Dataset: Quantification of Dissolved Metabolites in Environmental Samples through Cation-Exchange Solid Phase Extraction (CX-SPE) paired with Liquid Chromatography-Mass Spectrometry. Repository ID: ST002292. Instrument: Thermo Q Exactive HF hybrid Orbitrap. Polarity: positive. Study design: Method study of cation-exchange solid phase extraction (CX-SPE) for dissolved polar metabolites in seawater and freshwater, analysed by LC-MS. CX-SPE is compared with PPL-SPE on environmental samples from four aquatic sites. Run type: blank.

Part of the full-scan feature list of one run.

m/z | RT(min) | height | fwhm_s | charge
412.390 | 7.94 | 1.4e5 | 7 | -
335.985 | 7.97 | 1.4e5 | 34 | -
105.045 | 7.99 | 1.1e5 | 28 | -
91.030 | 8.04 | 2.8e5 | 88 | -
73.077 | 8.05 | 1.6e5 | 5 | -
117.114 | 8.08 | 8.3e5 | 31 | -
126.895 | 8.08 | 2.5e5 | 28 | -
114.987 | 8.13 | 1.1e5 | 14 | -
124.898 | 8.15 | 2.6e5 | 29 | -
116.985 | 8.15 | 1.2e5 | 14 | -
199.038 | 8.19 | 2.2e6 | 27 | 1
197.040 | 8.19 | 2.2e6 | 27 | -
60.058 | 8.21 | 2.9e5 | 4 | -
60.045 | 8.29 | 5.9e5 | 62 | -
337.983 | 8.30 | 1.3e5 | 35 | -
60.058 | 8.32 | 3.3e5 | 13 | -
328.160 | 8.35 | 1.7e5 | 7 | 1
104.071 | 8.43 | 1.2e6 | 71 | -
146.980 | 8.49 | 3.1e5 | 30 | -
62.061 | 8.49 | 2.6e5 | 89 | -
413.988 | 8.54 | 1.5e5 | 25 | -
222.113 | 8.55 | 3.8e6 | 14 | 1
445.165 | 8.55 | 1.2e6 | 22 | 1
144.982 | 8.55 | 7.0e5 | 31 | -
250.051 | 8.55 | 5.2e5 | 43 | 1
429.016 | 8.55 | 3.6e5 | 24 | -
411.989 | 8.55 | 3.4e5 | 24 | -
412.390 | 8.55 | 1.7e5 | 5 | -
62.982 | 8.55 | 1.4e5 | 32 | -
234.077 | 8.57 | 4.8e6 | 60 | 1
431.014 | 8.57 | 1.6e5 | 24 | -
456.027 | 8.57 | 1.4e5 | 24 | -
405.200 | 8.57 | 1.3e5 | 21 | 1
353.936 | 8.57 | 1.3e5 | 32 | -
87.092 | 8.58 | 1.7e7 | 3 | -
367.094 | 8.58 | 1.2e7 | 372 | -
73.077 | 8.58 | 9.3e6 | 3 | -
111.092 | 8.58 | 8.4e6 | 3 | -
112.087 | 8.58 | 7.3e6 | 5 | 1
181.012 | 8.58 | 6.7e6 | 4 | 1
101.071 | 8.58 | 6.3e6 | 4 | -
97.077 | 8.58 | 6.3e6 | 3 | -
98.072 | 8.58 | 4.5e6 | 3 | -
113.108 | 8.58 | 2.9e6 | 3 | -
85.077 | 8.58 | 2.8e6 | 3 | -
83.061 | 8.58 | 2.8e6 | 11 | 1
124.087 | 8.58 | 2.7e6 | 5 | 1
126.103 | 8.58 | 2.0e6 | 3 | -
129.102 | 8.58 | 1.8e6 | 3 | -
110.072 | 8.58 | 1.6e6 | 5 | -
186.124 | 8.58 | 1.5e6 | 138 | -
99.092 | 8.58 | 1.4e6 | 3 | -
140.082 | 8.58 | 1.3e6 | 4 | -
154.098 | 8.58 | 1.2e6 | 3 | -
115.087 | 8.58 | 1.2e6 | 4 | -
136.087 | 8.58 | 1.2e6 | 3 | -
103.087 | 8.58 | 1.2e6 | 3 | -
109.076 | 8.58 | 1.1e6 | 5 | -
122.072 | 8.58 | 1.1e6 | 4 | -
151.098 | 8.58 | 1.1e6 | 4 | -
127.087 | 8.58 | 1.0e6 | 4 | -
102.067 | 8.58 | 8.6e5 | 4 | -
163.098 | 8.58 | 8.2e5 | 4 | -
150.103 | 8.58 | 8.2e5 | 4 | -
168.113 | 8.58 | 7.8e5 | 3 | -
138.103 | 8.58 | 7.8e5 | 3 | -
117.103 | 8.58 | 7.4e5 | 6 | -
113.071 | 8.58 | 7.3e5 | 5 | -
100.087 | 8.58 | 7.0e5 | 3 | -
125.082 | 8.58 | 6.8e5 | 10 | -
165.114 | 8.58 | 6.5e5 | 5 | -
139.098 | 8.58 | 6.3e5 | 3 | -
125.071 | 8.58 | 6.2e5 | 6 | -
149.082 | 8.58 | 5.7e5 | 4 | -
126.066 | 8.58 | 5.7e5 | 5 | -
142.098 | 8.58 | 5.5e5 | 4 | -
140.118 | 8.58 | 5.3e5 | 5 | -
145.097 | 8.58 | 5.2e5 | 4 | -
178.109 | 8.58 | 5.2e5 | 5 | -
99.056 | 8.58 | 4.9e5 | 5 | -
190.109 | 8.58 | 4.8e5 | 5 | -
148.087 | 8.58 | 4.7e5 | 5 | -
164.093 | 8.58 | 4.7e5 | 4 | -
175.098 | 8.58 | 4.6e5 | 5 | -
167.093 | 8.58 | 4.5e5 | 5 | -
89.071 | 8.58 | 4.3e5 | 4 | -
179.093 | 8.58 | 4.3e5 | 6 | -
166.098 | 8.58 | 4.3e5 | 5 | -
177.114 | 8.58 | 4.2e5 | 6 | -
128.082 | 8.58 | 4.1e5 | 5 | -
131.082 | 8.58 | 4.0e5 | 4 | -
75.056 | 8.58 | 3.9e5 | 89 | -
141.102 | 8.58 | 3.9e5 | 6 | -
84.056 | 8.58 | 3.9e5 | 5 | -
117.066 | 8.58 | 3.8e5 | 5 | -
170.129 | 8.58 | 3.7e5 | 7 | -
139.087 | 8.58 | 3.6e5 | 4 | -
125.108 | 8.58 | 3.5e5 | 6 | -
152.082 | 8.58 | 3.3e5 | 5 | -
381.110 | 8.58 | 3.3e5 | 6 | -
202.109 | 8.58 | 3.3e5 | 4 | -
86.061 | 8.58 | 3.2e5 | 38 | -
197.040 | 8.58 | 3.2e5 | 4 | -
143.118 | 8.58 | 3.2e5 | 6 | -
114.067 | 8.58 | 3.2e5 | 5 | -
199.038 | 8.58 | 3.1e5 | 4 | -
156.077 | 8.58 | 3.0e5 | 5 | -
70.066 | 8.58 | 2.9e5 | 4 | -
207.124 | 8.58 | 2.9e5 | 4 | -
138.066 | 8.58 | 2.9e5 | 5 | -
123.092 | 8.58 | 2.7e5 | 5 | -
172.108 | 8.58 | 2.7e5 | 3 | -
100.051 | 8.58 | 2.7e5 | 7 | -
176.093 | 8.58 | 2.5e5 | 4 | -
204.125 | 8.58 | 2.5e5 | 6 | -
123.041 | 8.58 | 2.5e5 | 31 | -
71.061 | 8.58 | 2.4e5 | 4 | -
153.077 | 8.58 | 2.4e5 | 7 | -
134.071 | 8.58 | 2.3e5 | 5 | -
216.125 | 8.58 | 2.3e5 | 5 | -
153.102 | 8.58 | 2.3e5 | 7 | -
141.114 | 8.58 | 2.3e5 | 4 | -
108.056 | 8.58 | 2.3e5 | 5 | -
189.114 | 8.58 | 2.3e5 | 4 | -
232.120 | 8.58 | 2.2e5 | 5 | -
239.065 | 8.58 | 2.2e5 | 4 | -
81.045 | 8.58 | 2.1e5 | 183 | -
187.108 | 8.58 | 2.1e5 | 5 | -
143.082 | 8.58 | 2.0e5 | 6 | -
178.098 | 8.58 | 2.0e5 | 6 | -
162.009 | 8.58 | 1.9e5 | 24 | -
157.097 | 8.58 | 1.8e5 | 6 | -
420.121 | 8.58 | 1.8e5 | 4 | -
231.134 | 8.58 | 1.8e5 | 12 | -
162.103 | 8.58 | 1.8e5 | 5 | -
96.056 | 8.58 | 1.7e5 | 6 | -
198.124 | 8.58 | 1.7e5 | 7 | -
213.094 | 8.58 | 1.6e5 | 5 | -
144.077 | 8.58 | 1.6e5 | 5 | -
233.115 | 8.58 | 1.6e5 | 4 | -
229.120 | 8.58 | 1.5e5 | 5 | -
123.056 | 8.58 | 1.5e5 | 6 | -
195.088 | 8.58 | 1.5e5 | 5 | -
246.135 | 8.58 | 1.4e5 | 5 | -
69.045 | 8.58 | 1.3e5 | 6 | -
160.108 | 8.58 | 1.3e5 | 5 | -
141.066 | 8.58 | 1.3e5 | 6 | -
239.150 | 8.58 | 1.3e5 | 5 | -
230.140 | 8.58 | 1.3e5 | 6 | -
137.071 | 8.58 | 1.2e5 | 6 | -
169.097 | 8.58 | 1.2e5 | 6 | -
155.082 | 8.58 | 1.2e5 | 6 | -
245.151 | 8.58 | 1.2e5 | 5 | -
139.123 | 8.58 | 1.2e5 | 5 | -
273.146 | 8.58 | 1.1e5 | 7 | -
257.151 | 8.58 | 1.1e5 | 9 | -
252.145 | 8.58 | 1.1e5 | 5 | -
88.113 | 8.68 | 4.9e5 | 26 | 1
128.954 | 8.68 | 1.6e5 | 24 | -
177.036 | 8.69 | 1.1e5 | 10 | -
155.054 | 8.74 | 5.9e5 | 11 | 1
60.058 | 8.77 | 3.4e5 | 25 | -
122.081 | 8.82 | 1.1e6 | 11 | 1
333.169 | 8.82 | 1.4e5 | 10 | -
503.124 | 8.82 | 1.4e5 | 23 | 1
129.102 | 8.85 | 3.3e5 | 3 | -
140.082 | 8.85 | 2.9e5 | 4 | -
115.087 | 8.85 | 2.6e5 | 4 | -
153.114 | 8.85 | 1.8e5 | 6 | -
169.109 | 8.85 | 1.4e5 | 6 | -
139.098 | 8.85 | 1.2e5 | 7 | -
116.082 | 8.85 | 1.1e5 | 7 | -
156.113 | 8.85 | 1.1e5 | 6 | -
87.092 | 8.87 | 3.0e6 | 3 | 1
73.077 | 8.87 | 1.7e6 | 4 | -
111.092 | 8.87 | 1.5e6 | 4 | 1
101.071 | 8.87 | 1.2e6 | 4 | -
97.077 | 8.87 | 1.1e6 | 4 | -
98.072 | 8.87 | 9.6e5 | 4 | -
85.077 | 8.87 | 5.2e5 | 4 | -
114.103 | 8.87 | 5.1e5 | 3 | -
113.108 | 8.87 | 4.4e5 | 4 | -
126.103 | 8.87 | 4.3e5 | 4 | -
99.092 | 8.87 | 2.5e5 | 4 | -
136.087 | 8.87 | 2.3e5 | 4 | -
154.098 | 8.87 | 2.3e5 | 4 | -
127.087 | 8.87 | 2.2e5 | 4 | -
102.067 | 8.87 | 2.0e5 | 4 | -
151.098 | 8.87 | 1.8e5 | 4 | -
150.103 | 8.87 | 1.7e5 | 4 | -
138.103 | 8.87 | 1.7e5 | 4 | -
100.087 | 8.87 | 1.6e5 | 5 | -
144.113 | 8.87 | 1.6e5 | 7 | -
128.118 | 8.87 | 1.5e5 | 3 | -
89.071 | 8.87 | 1.2e5 | 4 | -
152.118 | 8.87 | 1.1e5 | 6 | -
60.058 | 8.93 | 3.6e5 | 9 | -
60.045 | 8.98 | 7.2e5 | 32 | -
284.134 | 8.98 | 1.2e5 | 9 | -
194.085 | 9.01 | 3.5e5 | 61 | -
292.036 | 9.01 | 3.3e5 | 31 | 1
93.022 | 9.01 | 2.0e5 | 37 | -
257.153 | 9.01 | 1.7e5 | 25 | -
349.994 | 9.01 | 1.2e5 | 25 | -
117.114 | 9.02 | 7.9e5 | 52 | -
130.159 | 9.02 | 7.4e5 | 37 | 1
270.148 | 9.04 | 1.4e6 | 88 | -
80.948 | 9.10 | 3.2e5 | 22 | -
271.152 | 9.10 | 1.3e5 | 87 | -
208.133 | 9.13 | 1.7e5 | 13 | -
93.022 | 9.15 | 2.0e5 | 5 | -
105.045 | 9.15 | 1.1e5 | 14 | -
60.045 | 9.16 | 8.3e5 | 11 | -
87.092 | 9.18 | 2.3e6 | 4 | -
73.077 | 9.18 | 1.4e6 | 4 | -
111.092 | 9.18 | 7.8e5 | 4 | -
97.077 | 9.18 | 6.2e5 | 4 | -
60.058 | 9.18 | 4.3e5 | 7 | -
85.077 | 9.18 | 3.6e5 | 4 | -
113.108 | 9.18 | 2.5e5 | 4 | -
126.103 | 9.18 | 1.7e5 | 5 | -
99.092 | 9.18 | 1.6e5 | 4 | -
82.946 | 9.18 | 1.4e5 | 61 | -
103.087 | 9.18 | 1.3e5 | 4 | -
129.102 | 9.18 | 1.3e5 | 4 | -
140.082 | 9.18 | 1.3e5 | 4 | -
224.128 | 9.22 | 2.4e7 | 13 | 1
93.022 | 9.22 | 2.2e5 | 9 | -
212.095 | 9.24 | 5.9e7 | 62 | 1
169.072 | 9.24 | 6.9e5 | 9 | 1
91.055 | 9.24 | 2.1e5 | 17 | -
87.092 | 9.33 | 5.9e6 | 4 | 1
73.077 | 9.33 | 3.8e6 | 4 | 1
111.092 | 9.33 | 1.7e6 | 4 | 1
101.071 | 9.33 | 1.7e6 | 4 | -
97.077 | 9.33 | 1.3e6 | 4 | 1
112.087 | 9.33 | 1.2e6 | 5 | 1
98.072 | 9.33 | 9.4e5 | 4 | 1
85.077 | 9.33 | 9.2e5 | 4 | -
113.108 | 9.33 | 5.3e5 | 4 | -
114.103 | 9.33 | 5.0e5 | 4 | -
126.103 | 9.33 | 4.5e5 | 4 | -
181.012 | 9.33 | 4.4e5 | 7 | -
60.058 | 9.33 | 4.3e5 | 6 | -
130.098 | 9.33 | 3.8e5 | 4 | -
80.948 | 9.33 | 3.7e5 | 24 | -
129.102 | 9.33 | 3.5e5 | 4 | -
99.092 | 9.33 | 3.5e5 | 4 | -
103.087 | 9.33 | 3.3e5 | 4 | -
75.056 | 9.33 | 3.1e5 | 65 | -
115.087 | 9.33 | 2.9e5 | 4 | -
125.082 | 9.33 | 2.7e5 | 120 | -
127.087 | 9.33 | 2.5e5 | 4 | -
102.067 | 9.33 | 2.3e5 | 4 | -
140.082 | 9.33 | 2.3e5 | 5 | -
100.087 | 9.33 | 2.2e5 | 4 | -
128.118 | 9.33 | 2.2e5 | 4 | -
109.076 | 9.33 | 2.0e5 | 8 | -
154.098 | 9.33 | 2.0e5 | 4 | -
138.103 | 9.33 | 1.9e5 | 4 | -
113.071 | 9.33 | 1.8e5 | 9 | -
116.082 | 9.33 | 1.8e5 | 4 | -
144.113 | 9.33 | 1.7e5 | 4 | -
89.072 | 9.33 | 1.7e5 | 4 | -
136.087 | 9.33 | 1.6e5 | 5 | -
150.103 | 9.33 | 1.5e5 | 4 | -
131.082 | 9.33 | 1.5e5 | 4 | -
137.082 | 9.33 | 1.5e5 | 4 | -
122.072 | 9.33 | 1.5e5 | 8 | -
117.066 | 9.33 | 1.4e5 | 4 | -
117.103 | 9.33 | 1.3e5 | 4 | -
128.082 | 9.33 | 1.3e5 | 4 | -
142.098 | 9.33 | 1.3e5 | 4 | -
153.114 | 9.33 | 1.3e5 | 7 | -
178.123 | 9.33 | 1.3e5 | 103 | -
151.098 | 9.33 | 1.3e5 | 4 | -
168.069 | 9.33 | 1.3e5 | 59 | -
152.118 | 9.33 | 1.3e5 | 4 | -
139.098 | 9.33 | 1.2e5 | 4 | -
126.066 | 9.33 | 1.2e5 | 7 | -
169.109 | 9.33 | 1.2e5 | 4 | -
168.113 | 9.33 | 1.2e5 | 4 | -
71.061 | 9.33 | 1.1e5 | 10 | -
194.118 | 9.36 | 4.1e6 | 14 | -
195.121 | 9.41 | 4.6e5 | 15 | -
60.045 | 9.46 | 8.7e5 | 18 | -
87.092 | 9.63 | 2.1e6 | 5 | -
111.092 | 9.63 | 1.1e6 | 5 | -
73.077 | 9.63 | 1.0e6 | 5 | -
101.071 | 9.63 | 7.5e5 | 6 | -
112.087 | 9.63 | 5.4e5 | 11 | -
126.103 | 9.63 | 3.3e5 | 4 | -
114.103 | 9.63 | 3.2e5 | 4 | -
130.098 | 9.63 | 2.4e5 | 4 | -
129.102 | 9.63 | 2.3e5 | 4 | -
343.006 | 9.63 | 2.1e5 | 28 | -
154.098 | 9.63 | 1.5e5 | 4 | -
714.028 | 9.63 | 1.4e5 | 34 | -
102.067 | 9.63 | 1.4e5 | 5 | -
142.098 | 9.63 | 1.3e5 | 6 | -
169.109 | 9.63 | 1.2e5 | 4 | -
168.113 | 9.63 | 1.2e5 | 4 | -
144.113 | 9.63 | 1.2e5 | 4 | -
100.087 | 9.63 | 1.2e5 | 5 | -
117.103 | 9.63 | 1.2e5 | 5 | -
213.094 | 9.64 | 2.0e5 | 10 | -
709.073 | 9.66 | 2.3e6 | 21 | -
391.053 | 9.66 | 5.4e5 | 21 | -
721.055 | 9.66 | 3.6e5 | 20 | 1
718.022 | 9.66 | 3.3e5 | 34 | -
345.003 | 9.66 | 1.6e5 | 34 | -
344.041 | 9.66 | 1.6e5 | 18 | -
339.048 | 9.66 | 1.5e5 | 17 | -
341.009 | 9.66 | 1.2e5 | 31 | -
713.067 | 9.67 | 5.9e6 | 21 | 1
711.070 | 9.67 | 4.7e6 | 21 | 1
717.061 | 9.67 | 2.8e6 | 21 | 1
338.050 | 9.67 | 1.9e6 | 21 | -
340.047 | 9.67 | 1.5e6 | 21 | -
446.054 | 9.67 | 1.3e6 | 18 | -
444.057 | 9.67 | 1.0e6 | 18 | 1
336.053 | 9.67 | 9.6e5 | 21 | -
448.051 | 9.67 | 7.4e5 | 19 | -
342.044 | 9.67 | 7.0e5 | 22 | -
177.044 | 9.67 | 6.8e5 | 21 | -
499.057 | 9.67 | 6.6e5 | 14 | 1
497.060 | 9.67 | 5.4e5 | 14 | -
393.050 | 9.67 | 5.3e5 | 19 | -
552.060 | 9.67 | 5.0e5 | 14 | -
553.059 | 9.67 | 4.8e5 | 14 | -
285.047 | 9.67 | 4.4e5 | 21 | -
554.058 | 9.67 | 4.3e5 | 14 | 1
442.060 | 9.67 | 3.8e5 | 18 | 1
287.044 | 9.67 | 3.1e5 | 21 | -
450.048 | 9.67 | 3.0e5 | 19 | -
551.062 | 9.67 | 3.0e5 | 15 | -
283.050 | 9.67 | 2.9e5 | 19 | -
395.048 | 9.67 | 2.8e5 | 20 | -
503.051 | 9.67 | 2.6e5 | 14 | -
720.020 | 9.67 | 2.6e5 | 34 | -
389.056 | 9.67 | 2.4e5 | 19 | -
100.076 | 9.67 | 2.4e5 | 370 | -
550.063 | 9.67 | 2.2e5 | 12 | -
658.067 | 9.67 | 1.8e5 | 18 | -
660.064 | 9.67 | 1.7e5 | 19 | -
722.017 | 9.67 | 1.6e5 | 34 | -
605.063 | 9.67 | 1.5e5 | 14 | 1
447.052 | 9.67 | 1.5e5 | 13 | -
707.076 | 9.69 | 5.5e5 | 22 | 1
716.025 | 9.69 | 2.5e5 | 34 | -
181.038 | 9.69 | 2.2e5 | 20 | -
495.063 | 9.69 | 2.0e5 | 12 | -
179.041 | 9.71 | 6.4e5 | 21 | -
710.071 | 9.71 | 2.6e5 | 20 | -
662.061 | 9.71 | 1.3e5 | 19 | -
80.948 | 9.77 | 3.9e5 | 19 | -
106.087 | 9.77 | 1.1e5 | 141 | -
117.114 | 9.78 | 8.2e5 | 10 | -
153.090 | 9.78 | 5.3e5 | 8 | 1
292.036 | 9.78 | 3.3e5 | 15 | 1
296.046 | 9.78 | 1.6e5 | 24 | -
349.994 | 9.78 | 1.2e5 | 11 | -
423.183 | 9.80 | 1.5e5 | 30 | -
95.061 | 9.86 | 9.5e5 | 152 | -
118.087 | 9.86 | 3.5e5 | 532 | -
367.094 | 9.88 | 9.8e6 | 605 | 1
309.041 | 9.88 | 1.5e6 | 508 | 1
104.071 | 9.88 | 1.3e6 | 67 | 1
62.061 | 9.94 | 3.1e5 | 210 | -
91.030 | 9.97 | 2.3e5 | 407 | -
445.165 | 9.99 | 5.1e5 | 47 | 1
214.099 | 9.99 | 1.7e5 | 7 | -
234.077 | 10.05 | 3.7e6 | 76 | 1
130.047 | 10.05 | 9.6e5 | 11 | 1
250.051 | 10.05 | 5.3e5 | 66 | -
117.114 | 10.05 | 2.5e5 | 4 | -
130.123 | 10.10 | 3.1e5 | 107 | 1
236.073 | 10.12 | 1.9e5 | 68 | 1
102.128 | 10.15 | 1.3e5 | 30 | 1
411.989 | 10.21 | 2.3e5 | 183 | -
340.083 | 10.21 | 2.3e5 | 579 | -
87.092 | 10.34 | 8.5e5 | 4 | -
117.114 | 10.34 | 2.9e5 | 21 | -
114.103 | 10.34 | 1.2e5 | 4 | -
405.200 | 10.35 | 1.3e5 | 99 | -
429.016 | 10.42 | 2.4e5 | 130 | -
60.058 | 10.47 | 4.2e5 | 40 | -
146.980 | 10.47 | 3.1e5 | 437 | -
144.982 | 10.48 | 6.6e5 | 556 | -
87.092 | 10.63 | 8.6e5 | 4 | 1
112.087 | 10.63 | 6.0e5 | 117 | -
111.092 | 10.63 | 4.2e5 | 8 | 1
117.114 | 10.63 | 1.9e5 | 342 | -
126.103 | 10.63 | 1.6e5 | 10 | -
114.103 | 10.63 | 1.4e5 | 4 | -
102.067 | 10.63 | 1.4e5 | 4 | -
130.098 | 10.63 | 1.3e5 | 4 | -
115.087 | 10.63 | 1.2e5 | 473 | -
129.102 | 10.63 | 1.1e5 | 8 | -
103.087 | 10.63 | 1.1e5 | 8 | -
